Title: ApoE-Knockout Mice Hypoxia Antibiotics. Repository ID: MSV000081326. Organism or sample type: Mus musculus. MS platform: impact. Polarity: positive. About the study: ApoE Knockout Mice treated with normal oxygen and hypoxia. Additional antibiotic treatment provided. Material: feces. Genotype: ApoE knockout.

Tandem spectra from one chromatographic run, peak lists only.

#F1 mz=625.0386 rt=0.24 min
{"mz_values": [169.986, 289.944, 331.953, 351.962, 393.972, 413.975, 415.969, 455.986, 475.992, 477.988, 540.004, 541.007, 558.014, 622.027, 623.031], "intensity_values": [3, 4, 5, 5, 8, 5, 6, 7, 7, 16, 21, 4, 7, 100, 41]}

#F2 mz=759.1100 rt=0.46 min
{"mz_values": [121.064, 122.069, 136.065, 138.091, 540.017, 558.019, 621.885, 622.028, 623.033, 624.027], "intensity_values": [43, 6, 4, 10, 5, 4, 3, 100, 11, 5]}

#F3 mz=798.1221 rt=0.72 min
{"mz_values": [160.076, 161.079, 177.106, 357.093, 622.029], "intensity_values": [100, 11, 5, 4, 14]}

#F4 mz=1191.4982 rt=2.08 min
{"mz_values": [337.253, 462.267, 463.270, 464.266, 478.261, 480.277, 481.280, 482.279, 498.287, 499.290, 500.287, 514.282, 516.297, 517.301, 1013.575, 1014.578, 1031.585, 1032.587, 1033.591, 1093.531, 1111.538, 1112.544], "intensity_values": [12, 100, 30, 6, 7, 66, 21, 6, 65, 18, 5, 3, 16, 5, 13, 7, 13, 8, 3, 4, 7, 6]}

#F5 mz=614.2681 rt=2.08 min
{"mz_values": [126.022, 159.117, 199.149, 208.064, 209.133, 213.162, 227.144, 227.179, 319.242, 337.252, 338.255, 462.267, 463.269, 464.267, 480.275, 481.280, 498.286], "intensity_values": [11, 3, 4, 9, 5, 3, 8, 4, 12, 40, 11, 100, 27, 9, 17, 6, 5]}

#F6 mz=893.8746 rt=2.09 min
{"mz_values": [208.065, 319.243, 337.253, 338.256, 462.266, 463.270, 464.269, 478.261, 480.277, 481.280, 482.276, 498.286, 499.291, 516.295], "intensity_values": [3, 4, 22, 6, 100, 29, 7, 4, 38, 13, 3, 24, 8, 5]}

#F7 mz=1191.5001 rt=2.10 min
{"mz_values": [337.253, 338.256, 462.267, 463.270, 464.268, 480.277, 481.279, 482.278, 498.288, 499.290, 500.287, 516.298, 517.297, 995.566, 1013.576, 1014.581, 1015.583, 1031.587, 1032.588, 1111.543, 1112.545], "intensity_values": [12, 3, 100, 26, 8, 68, 21, 5, 59, 18, 5, 16, 4, 3, 10, 7, 3, 10, 7, 7, 4]}

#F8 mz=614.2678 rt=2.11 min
{"mz_values": [126.022, 199.148, 208.064, 209.134, 213.164, 227.143, 227.179, 241.195, 319.241, 320.245, 337.252, 338.256, 462.266, 463.269, 464.266, 480.276, 481.277, 498.285], "intensity_values": [9, 4, 11, 5, 5, 7, 4, 4, 14, 5, 47, 10, 100, 29, 7, 16, 6, 5]}

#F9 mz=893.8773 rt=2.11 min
{"mz_values": [227.145, 319.242, 337.252, 338.257, 462.266, 463.270, 464.267, 480.277, 481.279, 482.276, 498.286, 499.290, 500.291, 516.296], "intensity_values": [3, 4, 22, 4, 100, 31, 7, 47, 13, 6, 22, 9, 4, 6]}

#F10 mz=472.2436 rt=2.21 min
{"mz_values": [124.074, 125.075, 159.118, 168.067, 180.103, 181.106, 182.103, 199.151, 241.202, 278.157, 287.142, 303.171, 304.178, 343.162, 344.165, 345.141, 346.146, 347.160, 348.160], "intensity_values": [7, 3, 4, 10, 100, 11, 3, 5, 3, 3, 3, 8, 3, 4, 4, 15, 9, 19, 5]}

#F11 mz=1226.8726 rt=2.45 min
{"mz_values": [337.253, 355.264, 356.267, 373.275, 374.277, 375.279, 391.284, 392.287, 817.578], "intensity_values": [4, 54, 13, 100, 24, 3, 13, 4, 4]}

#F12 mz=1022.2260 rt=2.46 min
{"mz_values": [159.118, 161.133, 173.136, 181.121, 193.122, 207.136, 227.150, 227.176, 337.253, 338.253, 345.279, 355.262, 356.266, 357.267, 373.273, 374.275, 375.279, 391.284, 392.284, 498.289, 596.243, 817.582], "intensity_values": [4, 5, 5, 3, 4, 5, 3, 3, 12, 3, 4, 87, 31, 3, 100, 30, 6, 18, 7, 6, 3, 5]}

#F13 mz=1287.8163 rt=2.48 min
{"mz_values": [337.250, 353.245, 355.262, 356.267, 357.272, 371.258, 373.273, 374.276, 375.281, 389.268, 390.272, 391.284, 392.289, 407.277, 408.284, 413.306, 431.315], "intensity_values": [3, 7, 43, 11, 4, 8, 100, 25, 4, 13, 4, 19, 3, 22, 5, 5, 6]}

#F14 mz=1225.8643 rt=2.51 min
{"mz_values": [337.252, 355.264, 356.266, 371.258, 373.274, 374.277, 375.279, 389.268, 391.284, 392.287, 407.278, 408.282, 817.579, 818.584], "intensity_values": [6, 51, 13, 9, 100, 24, 3, 8, 80, 18, 15, 3, 11, 6]}

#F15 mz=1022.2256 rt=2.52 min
{"mz_values": [159.117, 337.252, 355.264, 356.266, 373.274, 374.277, 375.280, 391.284, 392.287, 817.579], "intensity_values": [3, 9, 77, 19, 100, 27, 4, 60, 15, 4]}

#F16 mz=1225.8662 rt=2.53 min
{"mz_values": [337.252, 355.263, 356.266, 371.257, 373.274, 374.277, 375.280, 389.266, 391.284, 392.287, 393.288, 407.279, 817.578, 818.582], "intensity_values": [6, 51, 13, 9, 100, 26, 4, 5, 72, 18, 3, 9, 11, 6]}

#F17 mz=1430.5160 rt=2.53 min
{"mz_values": [337.251, 343.264, 355.263, 356.266, 357.275, 371.257, 373.273, 374.277, 375.279, 389.268, 391.284, 392.287, 393.289, 407.279, 409.293, 817.579, 818.581, 819.590], "intensity_values": [7, 3, 52, 14, 4, 9, 100, 32, 8, 11, 89, 26, 7, 15, 4, 17, 12, 6]}

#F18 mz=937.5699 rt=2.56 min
{"mz_values": [147.115, 185.082, 337.251, 343.263, 353.249, 355.262, 356.265, 371.260, 373.272, 374.276, 389.265, 391.280, 395.293, 396.298, 397.310, 398.315, 407.280, 411.292, 413.303, 414.307, 415.319, 416.320, 431.316], "intensity_values": [3, 3, 8, 5, 5, 52, 8, 9, 38, 9, 9, 9, 16, 10, 37, 6, 8, 3, 100, 29, 49, 12, 7]}

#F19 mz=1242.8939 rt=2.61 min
{"mz_values": [355.263, 373.275, 374.278, 391.284, 426.322, 427.324, 431.276, 799.569, 817.581, 818.585], "intensity_values": [7, 100, 23, 9, 27, 6, 4, 5, 22, 11]}

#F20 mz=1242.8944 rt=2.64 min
{"mz_values": [355.263, 356.266, 373.274, 374.277, 375.280, 391.285, 426.321, 427.324, 431.277, 432.280, 799.570, 817.580, 818.583, 819.585], "intensity_values": [18, 5, 100, 26, 4, 11, 45, 10, 11, 3, 5, 22, 13, 4]}

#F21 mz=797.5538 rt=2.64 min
{"mz_values": [159.117, 195.139, 207.138, 245.155, 247.169, 261.186, 335.237, 337.253, 353.247, 354.251, 355.263, 356.265, 357.273, 371.258, 372.261, 373.274, 374.277, 375.279, 389.268, 390.273], "intensity_values": [3, 3, 4, 7, 6, 3, 5, 6, 21, 7, 100, 22, 5, 15, 3, 91, 21, 4, 23, 7]}

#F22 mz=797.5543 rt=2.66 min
{"mz_values": [135.118, 147.119, 159.118, 161.133, 181.123, 183.114, 193.123, 199.148, 207.139, 213.164, 231.174, 235.172, 245.153, 247.168, 259.168, 335.238, 337.254, 338.257, 343.263, 353.247, 354.252, 355.263, 356.265, 357.276, 371.259, 372.262, 373.273, 374.277, 375.279, 389.268, 390.271, 391.286], "intensity_values": [4, 5, 6, 5, 3, 3, 3, 4, 4, 5, 4, 4, 6, 6, 3, 7, 11, 3, 6, 35, 8, 100, 21, 13, 19, 5, 82, 22, 3, 30, 7, 4]}

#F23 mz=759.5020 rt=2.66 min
{"mz_values": [135.119, 145.101, 159.118, 161.134, 165.094, 184.073, 195.137, 213.161, 223.135, 231.174, 245.154, 247.171, 287.200, 299.195, 305.212, 306.215, 315.193, 317.208, 319.239, 333.209, 337.252, 338.255, 349.195, 351.218, 353.246, 354.255, 355.190, 355.263, 356.266, 357.270, 371.256, 373.274, 374.277, 375.276, 389.266, 391.284], "intensity_values": [6, 5, 9, 4, 4, 24, 3, 6, 10, 3, 5, 8, 4, 3, 45, 13, 5, 5, 7, 8, 13, 4, 4, 5, 11, 3, 5, 100, 29, 7, 7, 92, 35, 5, 8, 9]}

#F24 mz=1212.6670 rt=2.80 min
{"mz_values": [202.087, 303.171, 313.153, 314.154, 315.167, 316.180, 325.153, 326.157, 327.164, 490.229, 615.315, 616.318, 617.329, 618.334, 619.344, 620.347, 621.367], "intensity_values": [9, 7, 56, 17, 18, 4, 35, 12, 9, 5, 100, 67, 76, 44, 20, 8, 3]}

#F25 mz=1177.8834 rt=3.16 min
{"mz_values": [339.268, 357.279, 358.282, 359.284, 373.274, 375.289, 376.290, 785.591, 786.595], "intensity_values": [6, 100, 22, 4, 3, 12, 5, 6, 3]}

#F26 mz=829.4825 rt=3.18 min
{"mz_values": [299.259, 300.260, 357.279, 379.223, 401.340, 422.265, 437.193, 438.196, 439.201, 440.276, 441.279], "intensity_values": [29, 4, 14, 3, 8, 4, 100, 28, 6, 17, 3]}

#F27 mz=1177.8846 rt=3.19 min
{"mz_values": [339.269, 357.239, 357.281, 358.283, 359.286, 375.290, 376.293, 767.581, 785.592, 786.594], "intensity_values": [9, 4, 100, 50, 4, 27, 6, 3, 23, 10]}

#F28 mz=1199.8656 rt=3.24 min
{"mz_values": [413.266, 414.268, 415.282, 416.285, 417.287, 433.292, 434.295, 807.573, 808.574], "intensity_values": [21, 5, 100, 25, 3, 23, 6, 15, 8]}

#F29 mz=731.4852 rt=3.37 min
{"mz_values": [184.074, 185.079, 189.127, 299.196, 321.183, 322.185, 323.189, 337.235, 339.192, 339.251, 340.195, 341.202, 357.270, 413.266, 414.274, 415.279, 416.289, 433.291], "intensity_values": [43, 3, 5, 4, 83, 17, 6, 7, 100, 7, 20, 5, 5, 17, 4, 15, 6, 7]}

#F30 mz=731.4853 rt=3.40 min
{"mz_values": [109.102, 126.002, 184.073, 185.077, 215.117, 273.218, 287.207, 299.202, 321.183, 322.146, 322.185, 336.224, 337.233, 339.192, 339.251, 340.194, 340.255, 341.200, 357.190, 357.235, 357.277, 412.269, 413.263, 414.267, 415.248, 415.282, 416.281, 433.299, 488.208, 584.937, 608.273], "intensity_values": [3, 3, 66, 10, 4, 4, 3, 3, 69, 4, 15, 5, 8, 100, 10, 26, 5, 5, 4, 3, 5, 3, 8, 4, 8, 9, 4, 3, 3, 3, 3]}

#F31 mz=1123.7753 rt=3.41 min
{"mz_values": [184.076, 321.182, 322.189, 339.193, 340.197, 413.269, 415.283, 731.421, 731.482, 732.491], "intensity_values": [6, 15, 3, 100, 20, 5, 9, 3, 10, 4]}

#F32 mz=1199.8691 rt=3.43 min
{"mz_values": [413.265, 414.266, 415.283, 416.285, 417.289, 433.292, 434.296, 807.571, 808.576, 809.578], "intensity_values": [5, 4, 100, 19, 4, 27, 8, 16, 15, 4]}

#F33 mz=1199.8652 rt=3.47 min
{"mz_values": [184.072, 411.236, 413.263, 414.270, 415.183, 415.282, 416.286, 417.286, 433.291, 434.252, 434.299, 496.337, 518.318, 807.570, 808.569], "intensity_values": [8, 4, 10, 4, 4, 100, 29, 6, 33, 3, 10, 4, 6, 19, 11]}

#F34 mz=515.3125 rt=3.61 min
{"mz_values": [104.107, 146.983, 313.274, 415.223, 459.248, 460.249], "intensity_values": [35, 24, 28, 5, 100, 9]}

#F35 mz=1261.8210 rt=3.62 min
{"mz_values": [104.107, 105.111, 459.248, 460.248, 478.322, 496.239, 496.338, 497.347, 510.356, 511.362, 515.331, 515.811, 518.120, 518.320, 519.325, 520.324, 599.441, 1010.651, 1013.521, 1013.651, 1014.498, 1014.657, 1015.663, 1258.808], "intensity_values": [38, 5, 34, 7, 4, 4, 13, 5, 7, 5, 4, 4, 4, 100, 34, 5, 4, 6, 4, 38, 4, 23, 4, 3]}

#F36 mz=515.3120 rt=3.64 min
{"mz_values": [86.095, 104.107, 146.983, 313.275, 314.276, 415.222, 459.247, 460.251], "intensity_values": [4, 37, 27, 31, 4, 4, 100, 13]}

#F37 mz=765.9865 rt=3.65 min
{"mz_values": [103.055, 104.105, 105.110, 124.067, 130.067, 141.110, 146.984, 160.043, 168.093, 169.101, 182.073, 184.074, 185.074, 185.166, 211.152, 212.102, 217.029, 218.186, 269.185, 272.113, 370.662, 428.127, 446.243, 459.249, 460.253, 478.300, 515.811, 518.319, 519.325, 520.325, 522.349, 598.315, 632.274, 655.336, 757.954, 762.813], "intensity_values": [10, 33, 17, 8, 8, 8, 27, 9, 8, 8, 8, 64, 15, 11, 8, 8, 8, 8, 8, 9, 8, 8, 8, 100, 25, 10, 10, 68, 27, 8, 11, 11, 12, 9, 9, 8]}

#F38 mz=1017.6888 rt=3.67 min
{"mz_values": [104.107, 184.074, 185.077, 459.249, 460.250, 496.341, 497.341, 498.348, 518.321, 519.326, 520.332, 520.510, 522.356, 523.356, 524.360, 544.336, 545.343, 1014.644, 1017.688], "intensity_values": [19, 100, 6, 16, 4, 44, 12, 4, 33, 19, 7, 4, 34, 10, 5, 5, 3, 6, 9]}

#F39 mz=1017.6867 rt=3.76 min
{"mz_values": [51.031, 86.100, 104.107, 105.094, 105.111, 146.980, 184.074, 185.078, 286.078, 339.290, 373.195, 459.250, 460.252, 478.283, 478.323, 479.331, 485.265, 486.271, 496.339, 497.340, 498.343, 504.342, 505.343, 515.305, 518.323, 519.325, 522.353, 523.356, 524.356, 544.338, 545.348, 844.178, 1014.484, 1014.612, 1014.665, 1017.684], "intensity_values": [3, 4, 48, 4, 6, 5, 83, 5, 4, 3, 4, 8, 13, 4, 6, 7, 5, 6, 97, 34, 9, 6, 4, 4, 33, 17, 100, 36, 4, 16, 7, 5, 4, 4, 7, 26]}

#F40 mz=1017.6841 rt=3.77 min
{"mz_values": [104.107, 105.112, 175.085, 183.970, 184.036, 184.075, 185.078, 228.145, 263.126, 289.168, 321.126, 459.248, 460.260, 461.270, 478.332, 485.267, 486.264, 496.340, 497.341, 498.350, 504.327, 518.322, 519.330, 520.288, 520.323, 522.198, 522.359, 523.300, 523.356, 524.363, 536.378, 544.335, 545.341, 625.460, 710.970, 1017.682], "intensity_values": [33, 7, 4, 5, 6, 76, 13, 5, 4, 4, 6, 9, 7, 5, 11, 9, 6, 92, 25, 8, 7, 23, 14, 5, 6, 5, 100, 5, 28, 6, 5, 24, 5, 9, 5, 34]}
